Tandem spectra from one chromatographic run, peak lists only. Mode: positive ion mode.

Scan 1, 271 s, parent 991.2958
m/z: 169.133,183.148,197.129,205.117,280.167,396.223,426.233,448.230,572.328,729.400
Abundance: 884,498,1000,461,709,475,556,555,528,549

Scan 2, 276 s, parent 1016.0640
m/z: 169.133,197.127,230.113,325.191,396.225,509.308,572.328,572.830,622.385,729.406
Abundance: 613,555,422,1000,619,548,396,448,434,443

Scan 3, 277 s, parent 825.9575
m/z: 110.073,129.104,155.118,169.133,183.148,197.130,203.121,217.133,226.120,507.226
Abundance: 385,445,602,529,336,508,1000,577,443,388

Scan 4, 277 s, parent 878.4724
m/z: 110.072,226.119,245.130,268.131,286.140,339.200,399.223,507.226,745.731,846.417
Abundance: 242,282,266,1000,616,196,323,596,231,205

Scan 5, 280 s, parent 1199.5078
m/z: 169.132,183.152,226.117,323.174,354.175,426.234,784.945,862.477,1143.653,1144.639
Abundance: 387,494,655,414,385,428,462,533,1000,393

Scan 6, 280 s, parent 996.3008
m/z: 169.134,183.150,211.145,226.119,245.128,268.164,340.165,410.243,453.247,473.236
Abundance: 600,660,786,1000,504,434,406,591,604,497

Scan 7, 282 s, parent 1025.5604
m/z: 183.149,226.119,248.125,323.171,327.168,345.177,346.179,436.256,555.313,780.419
Abundance: 151,769,134,124,133,1000,187,224,136,142

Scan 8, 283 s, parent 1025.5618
m/z: 183.150,211.142,226.118,327.172,345.176,346.180,436.255,555.315,697.366,780.422
Abundance: 78,99,472,87,1000,181,194,73,82,122

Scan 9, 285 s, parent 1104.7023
m/z: 183.149,211.146,226.118,268.167,318.145,340.165,410.240,566.328,1071.556,1072.062
Abundance: 330,485,1000,322,326,292,502,282,286,416

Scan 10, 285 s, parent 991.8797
m/z: 183.150,226.119,244.127,323.170,345.177,346.178,408.263,436.256,697.367,780.428
Abundance: 140,691,134,111,1000,144,80,315,127,104

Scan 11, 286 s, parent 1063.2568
m/z: 183.148,198.125,211.143,226.119,227.123,327.163,345.176,346.180,436.254,555.311
Abundance: 101,113,124,475,90,94,1000,224,249,96

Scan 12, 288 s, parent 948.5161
m/z: 185.094,211.143,226.119,268.128,286.139,326.207,381.211,399.223,507.228,948.511
Abundance: 373,552,495,784,817,352,1000,564,375,432

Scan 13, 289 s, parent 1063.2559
m/z: 211.141,226.117,268.165,345.176,346.182,408.262,436.251,555.313,780.439,855.989
Abundance: 103,521,122,1000,211,126,111,99,91,95

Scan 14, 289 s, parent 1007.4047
m/z: 169.097,183.150,198.123,211.143,226.119,367.231,410.239,473.238,566.325,584.301
Abundance: 287,413,238,396,1000,220,334,298,217,263

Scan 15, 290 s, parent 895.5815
m/z: 136.077,183.148,198.125,211.143,217.132,226.118,227.114,245.128,340.158,410.244
Abundance: 315,357,230,518,250,1000,239,294,263,262

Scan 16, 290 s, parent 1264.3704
m/z: 226.119,282.181,323.173,341.185,367.234,410.241,438.232,439.233,473.239,1072.072
Abundance: 373,137,200,124,250,170,1000,315,127,152

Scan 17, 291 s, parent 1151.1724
m/z: 183.149,211.145,226.118,244.164,268.166,340.165,410.240,473.240,578.298,584.308
Abundance: 604,570,1000,601,535,472,600,566,453,506

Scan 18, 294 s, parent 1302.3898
m/z: 211.144,226.117,323.172,410.238,438.233,439.236,511.289,566.324,624.367,1016.551
Abundance: 148,464,286,177,1000,387,218,238,191,159

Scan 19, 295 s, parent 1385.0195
m/z: 226.119,345.176,346.184,436.254,437.259,555.320,556.316,780.422,781.422,1385.026
Abundance: 390,1000,192,199,110,107,82,281,104,155

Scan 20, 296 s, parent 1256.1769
m/z: 169.095,183.150,211.145,226.119,268.168,340.161,410.239,438.230,453.249,938.987
Abundance: 638,456,586,768,588,955,1000,564,434,554

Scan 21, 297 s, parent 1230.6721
m/z: 183.152,226.119,226.152,282.179,340.160,341.182,342.186,410.238,436.258,566.326
Abundance: 145,461,126,125,147,1000,199,200,144,135

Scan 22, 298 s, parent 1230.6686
m/z: 183.148,211.144,226.116,244.130,323.174,339.200,341.181,342.184,436.255,566.323
Abundance: 184,259,604,174,158,176,1000,261,389,170

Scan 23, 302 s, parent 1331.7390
m/z: 198.125,226.117,227.121,345.174,346.178,436.251,438.309,511.286,555.320,780.426
Abundance: 154,642,190,1000,227,295,141,134,181,449

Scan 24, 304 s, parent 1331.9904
m/z: 183.151,211.142,226.119,339.201,340.161,345.175,408.263,410.237,436.257,780.429
Abundance: 268,292,840,258,196,1000,175,192,460,176

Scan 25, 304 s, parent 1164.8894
m/z: 183.149,198.123,211.144,226.118,268.130,323.171,345.176,436.255,598.301,640.381
Abundance: 349,186,327,1000,209,263,891,537,216,165

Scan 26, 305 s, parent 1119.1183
m/z: 183.148,198.126,211.143,226.117,245.128,323.170,345.176,354.174,436.254,453.248
Abundance: 354,174,356,1000,201,261,742,225,467,219

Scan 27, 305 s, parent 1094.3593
m/z: 183.148,211.143,226.117,323.172,436.252,511.287,533.304,624.371,887.486,1020.548
Abundance: 297,465,1000,458,303,244,219,395,238,301

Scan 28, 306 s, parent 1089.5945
m/z: 183.148,198.123,211.144,226.119,245.131,268.164,323.169,340.159,436.254,453.243
Abundance: 420,204,518,1000,212,205,271,180,268,200

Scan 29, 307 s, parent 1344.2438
m/z: 226.118,323.169,341.179,381.214,436.255,438.233,439.234,440.242,624.366,1060.624
Abundance: 271,182,72,83,159,1000,205,136,73,66

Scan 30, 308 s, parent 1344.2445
m/z: 226.118,286.141,323.172,399.219,436.253,438.235,439.236,598.294,624.370,1060.621
Abundance: 413,77,157,86,122,1000,293,87,83,88

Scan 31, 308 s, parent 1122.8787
m/z: 183.149,211.145,226.119,323.173,436.256,533.308,624.371,788.392,888.477,1020.554
Abundance: 401,306,1000,489,400,426,283,210,246,304

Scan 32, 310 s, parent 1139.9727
m/z: 183.147,211.145,226.118,323.173,327.167,436.254,511.288,598.300,624.370,1020.544
Abundance: 289,331,1000,455,253,653,281,334,390,441

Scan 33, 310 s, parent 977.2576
m/z: 183.149,197.130,203.120,211.144,226.119,323.173,339.202,408.259,436.254,624.367
Abundance: 503,222,251,504,1000,262,189,193,248,233

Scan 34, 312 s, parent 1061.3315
m/z: 169.135,183.150,198.121,211.143,226.118,245.126,323.171,436.251,453.243,511.286
Abundance: 210,421,244,350,1000,191,267,240,186,198

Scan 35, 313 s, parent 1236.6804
m/z: 211.144,226.119,227.123,341.181,381.211,399.221,436.254,511.285,905.480,1059.621
Abundance: 171,1000,156,924,204,195,382,193,172,195

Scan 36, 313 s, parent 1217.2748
m/z: 183.148,226.117,244.130,245.129,268.130,286.141,323.171,436.257,511.287,1148.611
Abundance: 186,260,1000,182,155,218,238,215,169,181

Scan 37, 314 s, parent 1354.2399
m/z: 211.142,226.118,244.166,268.166,367.235,410.242,465.218,566.331,1171.604,1172.607
Abundance: 521,898,1000,779,470,788,566,804,596,500

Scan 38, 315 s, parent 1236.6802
m/z: 226.119,268.133,286.141,323.173,341.182,342.188,399.225,436.257,624.371,905.481
Abundance: 1000,194,266,273,968,203,226,300,173,177

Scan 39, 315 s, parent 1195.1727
m/z: 183.149,211.144,226.119,268.128,286.141,381.211,399.225,436.253,624.369,1143.653
Abundance: 502,495,1000,723,550,518,459,609,289,358

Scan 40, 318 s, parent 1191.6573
m/z: 211.145,226.119,268.129,286.141,323.170,399.222,436.255,533.305,1020.551,1059.619
Abundance: 557,1000,647,552,688,513,795,452,460,476

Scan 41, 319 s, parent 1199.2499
m/z: 183.149,185.089,211.145,226.118,268.130,286.139,371.227,381.214,399.223,436.253
Abundance: 294,301,592,1000,760,901,376,876,746,314

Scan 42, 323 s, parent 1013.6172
m/z: 183.149,197.129,211.142,226.119,227.122,268.164,323.173,354.178,453.247,598.306
Abundance: 506,182,542,1000,258,240,212,242,225,235

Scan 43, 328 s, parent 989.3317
m/z: 183.149,198.126,211.144,226.120,309.157,323.170,339.204,354.177,436.251,598.298
Abundance: 378,307,260,1000,231,405,247,268,290,219

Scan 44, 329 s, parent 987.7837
m/z: 183.150,211.145,226.119,323.171,327.169,354.178,444.236,640.889,753.452,905.490
Abundance: 359,372,1000,248,192,222,187,213,200,199

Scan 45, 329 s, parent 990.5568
m/z: 169.133,183.152,211.148,226.117,227.121,323.174,367.236,436.254,507.223,640.384
Abundance: 254,335,336,1000,244,381,238,259,335,385

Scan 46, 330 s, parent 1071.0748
m/z: 169.133,183.146,198.125,211.144,226.119,268.167,323.170,354.178,436.258,511.286
Abundance: 242,312,284,646,1000,285,309,482,249,214

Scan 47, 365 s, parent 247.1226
m/z: 130.997,153.051,193.039,211.102,213.133,217.037,229.111,230.117,231.952,247.121
Abundance: 87,86,79,265,77,85,342,82,82,1000

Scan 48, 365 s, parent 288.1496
m/z: 98.985,211.101,212.106,229.112,247.123,248.125,265.133,266.143,283.139,284.146
Abundance: 70,272,62,329,734,116,1000,216,168,63

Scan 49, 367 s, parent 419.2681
m/z: 211.100,212.105,229.111,247.122,248.127,265.132,266.135,283.145,419.265
Abundance: 139,25,183,538,52,1000,101,99,26

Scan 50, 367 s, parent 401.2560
m/z: 211.100,229.111,247.122,248.126,249.159,250.158,265.133,266.135,267.139,283.146
Abundance: 199,229,695,107,63,33,1000,106,39,87

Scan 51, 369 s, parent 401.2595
m/z: 98.981,149.010,211.102,229.109,245.101,247.120,249.161,265.133,283.139,309.178
Abundance: 62,65,155,301,76,445,65,1000,149,151

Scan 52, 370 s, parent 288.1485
m/z: 136.931,165.120,179.050,190.961,208.978,211.101,229.108,247.120,265.131,266.135
Abundance: 56,56,70,100,48,125,223,424,1000,63

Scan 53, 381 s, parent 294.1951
m/z: 109.101,112.988,131.002,132.006,149.013,167.022,223.050,239.128,257.145,275.153
Abundance: 121,131,549,122,528,731,310,302,221,1000

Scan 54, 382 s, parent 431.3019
m/z: 112.030,131.002,149.012,167.022,203.112,223.051,275.152,293.168,331.176,349.186
Abundance: 269,235,353,462,173,1000,516,193,189,225

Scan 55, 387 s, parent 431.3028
m/z: 131.001,149.011,167.023,203.109,223.049,257.140,275.152,294.201,331.180,349.189
Abundance: 344,280,824,341,936,258,1000,270,512,448

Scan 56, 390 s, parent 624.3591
m/z: 275.155,331.178,393.972,413.973,455.987,475.995,477.992,540.009,558.016,622.030
Abundance: 55,26,29,28,33,25,52,155,48,1000

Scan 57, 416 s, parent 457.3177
m/z: 239.134,240.138,257.142,258.144,275.153,276.157,277.184,293.163,294.167,311.174
Abundance: 146,31,226,39,1000,151,60,498,50,60

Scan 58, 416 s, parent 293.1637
m/z: 239.132,239.170,240.133,257.144,275.152,276.157,293.163
Abundance: 193,33,27,217,1000,203,432

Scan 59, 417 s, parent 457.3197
m/z: 239.131,240.131,257.143,258.145,275.153,276.155,277.187,293.164,294.166,311.174
Abundance: 146,23,233,27,1000,147,58,443,39,64

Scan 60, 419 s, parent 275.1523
m/z: 144.008,165.044,190.964,205.073,215.088,239.134,240.129,251.120,257.142,275.153
Abundance: 23,30,23,24,27,191,32,25,333,1000

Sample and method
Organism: Homo sapiens
Acquired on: maXis
Method: positive ESI, C18 RP-UPLC, maXis Impact, 10 uL injection
Clinical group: healthy
Extract: methanol-water (4:1)
Material: breast milk
